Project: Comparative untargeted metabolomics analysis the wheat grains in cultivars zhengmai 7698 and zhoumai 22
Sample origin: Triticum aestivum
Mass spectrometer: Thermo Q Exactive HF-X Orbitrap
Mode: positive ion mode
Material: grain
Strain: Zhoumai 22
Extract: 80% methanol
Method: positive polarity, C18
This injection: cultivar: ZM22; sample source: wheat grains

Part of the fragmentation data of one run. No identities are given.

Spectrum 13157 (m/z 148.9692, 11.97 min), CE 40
55.848 (4), 61.637 (3), 62.441 (8), 62.445 (8), 84.960 (100), 89.773 (4), 102.971 (6)

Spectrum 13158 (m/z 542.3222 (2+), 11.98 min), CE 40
84.960 (5), 86.097 (20), 95.086 (4), 104.107 (100), 109.101 (4), 146.982 (32), 158.928 (7), 186.924 (8), 204.934 (5), 214.918 (13), 218.110 (13), 232.929 (36), 250.938 (15), 282.906 (7), 337.273 (13), 362.887 (5), 380.898 (5), 474.832 (14), 483.248 (59), 492.842 (10), 542.322 (91), 981.257 (4)

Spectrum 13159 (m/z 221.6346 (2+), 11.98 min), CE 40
58.066 (100), 74.060 (4), 84.960 (21), 90.977 (28), 96.081 (3), 114.918 (7), 132.929 (19), 138.091 (4), 148.076 (5), 160.076 (7), 160.923 (27), 161.012 (4), 174.901 (8), 178.934 (12), 188.919 (15), 189.007 (3), 192.911 (8), 196.945 (4), 206.929 (37), 206.994 (3), 217.437 (8), 224.939 (18)

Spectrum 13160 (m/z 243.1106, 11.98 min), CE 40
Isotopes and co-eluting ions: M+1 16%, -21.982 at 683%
56.965 (4), 84.960 (47), 88.953 (5), 102.970 (3), 164.946 (3), 182.956 (7), 182.997 (7), 196.903 (3), 196.972 (17), 197.013 (3), 201.007 (7), 210.951 (14), 210.989 (3), 214.982 (11), 215.071 (13), 215.098 (9), 220.884 (4), 228.961 (4), 229.002 (2), 229.075 (9), 230.071 (2), 243.111 (100)

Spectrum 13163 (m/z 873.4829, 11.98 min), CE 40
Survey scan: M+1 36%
62.905 (8), 136.931 (30), 154.942 (31), 172.951 (10), 213.822 (100), 213.848 (34), 287.695 (8), 288.316 (9), 298.984 (20), 300.966 (36), 365.057 (8), 539.281 (8), 653.642 (8), 873.478 (34)

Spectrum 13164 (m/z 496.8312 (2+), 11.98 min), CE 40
84.960 (21), 86.097 (37), 90.977 (18), 104.108 (66), 125.000 (17), 158.928 (24), 184.074 (100), 186.924 (21), 188.920 (18), 204.934 (10), 206.930 (19), 214.918 (29), 215.255 (64), 232.928 (74), 250.939 (30), 300.962 (17), 336.886 (17), 350.893 (19), 352.856 (11), 354.898 (14), 370.869 (12), 482.818 (15)

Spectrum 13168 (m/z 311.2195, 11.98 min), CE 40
84.960 (19), 121.065 (4), 158.929 (4), 172.863 (7), 179.881 (6), 180.888 (8), 190.873 (20), 197.892 (6), 208.883 (56), 226.894 (42), 232.929 (6), 236.879 (12), 246.862 (4), 250.939 (4), 254.888 (12), 264.873 (67), 264.906 (3), 278.889 (5), 282.883 (23), 297.051 (5), 300.967 (7), 311.219 (100)

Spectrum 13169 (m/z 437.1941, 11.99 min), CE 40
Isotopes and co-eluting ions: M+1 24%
55.055 (1), 58.961 (1), 84.960 (5), 130.934 (1), 136.930 (2), 154.942 (2), 158.928 (4), 172.953 (2), 185.774 (1), 186.924 (2), 214.917 (3), 219.102 (1), 232.929 (6), 250.937 (4), 300.975 (9), 316.305 (1), 392.854 (2), 401.857 (2), 404.854 (2), 405.299 (2), 437.192 (100)

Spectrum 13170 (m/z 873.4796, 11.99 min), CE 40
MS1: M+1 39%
136.931 (77), 154.941 (100), 172.952 (45), 298.983 (30), 300.968 (99), 316.994 (30), 855.628 (25), 873.478 (81)

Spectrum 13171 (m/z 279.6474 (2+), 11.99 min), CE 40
84.960 (48), 102.970 (2), 140.917 (2), 158.928 (66), 176.938 (12), 186.923 (32), 204.933 (16), 214.215 (7), 214.918 (59), 215.921 (5), 232.928 (100), 233.932 (7), 246.943 (5), 247.013 (2), 250.939 (32)

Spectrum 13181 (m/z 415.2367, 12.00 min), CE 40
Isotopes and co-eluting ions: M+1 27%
56.966 (15), 84.960 (26), 112.992 (6), 119.086 (100), 158.928 (15), 176.939 (6), 186.923 (10), 214.919 (9), 215.092 (69), 232.928 (34), 250.939 (11), 266.125 (5), 295.197 (21), 300.972 (17), 301.826 (6), 302.976 (6), 313.205 (92), 314.209 (8), 324.926 (5), 331.214 (31), 369.230 (24), 415.233 (26)

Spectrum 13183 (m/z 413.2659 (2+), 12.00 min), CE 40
84.960 (44), 86.097 (31), 158.928 (39), 162.920 (18), 163.016 (14), 186.923 (26), 214.918 (34), 218.911 (17), 220.732 (14), 220.757 (27), 232.928 (100), 236.921 (35), 250.939 (51), 282.905 (89), 300.917 (21), 321.210 (25), 338.869 (15), 339.221 (39), 362.883 (18), 366.878 (25), 413.266 (95), 504.343 (28)
